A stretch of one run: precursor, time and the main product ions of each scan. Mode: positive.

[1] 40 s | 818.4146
119.086 12
281.137 7
387.180 23
404.207 11
415.212 100
432.237 48
633.578 6
818.407 21

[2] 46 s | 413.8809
69.073 9
85.031 14
100.113 11
119.083 27
133.071 30
135.082 26
217.195 11
232.984 51
267.122 100
279.119 13
285.137 25
292.995 6
293.025 58
323.186 22
354.929 21

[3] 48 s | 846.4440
119.087 10
135.081 3
281.139 6
415.211 100
432.238 25
846.442 9

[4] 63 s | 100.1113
53.042 5
55.057 100
83.088 74
100.114 53

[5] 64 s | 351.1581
59.064 10
128.948 5
165.069 7
193.066 58
202.077 13
221.098 18
231.082 14
232.987 17
233.059 18
246.875 6
254.867 9
259.076 76
277.087 100
319.225 7
334.282 22
351.155 15

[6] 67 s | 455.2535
59.063 64
455.253 100

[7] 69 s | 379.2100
83.085 6
84.093 12
88.078 10
100.114 100
101.058 11
101.117 44
149.024 38
154.935 17
202.066 10
214.952 99
232.962 8
255.204 9
256.968 28
258.942 9
258.959 31
275.012 21
276.966 9
279.095 6
280.097 59
318.996 16
379.205 7
379.214 14

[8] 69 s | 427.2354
59.062 97
100.112 15
105.028 9
195.034 16
232.984 17
232.998 13
323.028 31
324.328 5
427.235 100

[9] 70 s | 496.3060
83.087 2
100.112 42
119.084 9
129.056 2
135.080 2
184.076 2
263.128 48
283.174 2
397.201 53
437.221 2
496.304 100

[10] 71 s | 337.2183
59.063 100
216.948 6
277.033 5
279.094 12

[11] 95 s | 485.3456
71.088 2
88.077 3
89.061 6
177.111 5
195.037 6
209.141 4
291.234 13
330.207 3
359.209 32
362.933 10
365.140 4
365.241 3
367.194 3
425.153 72
435.254 3
479.324 11
479.338 5
483.829 3
485.343 100

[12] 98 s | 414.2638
71.087 4
88.077 8
89.061 6
119.087 4
121.064 20
133.086 7
165.091 18
177.112 3
209.118 6
247.205 5
271.154 100
291.232 6
294.184 5
397.294 96
414.264 8

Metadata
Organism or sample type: Mus musculus
Genotype: wild type
Time: 36 weeks of age
Strain: BTBR
Treatment: high-fat diet (54% kcal lard)
Material: sciatic nerve
Method: QTOF positive mode
Dataset: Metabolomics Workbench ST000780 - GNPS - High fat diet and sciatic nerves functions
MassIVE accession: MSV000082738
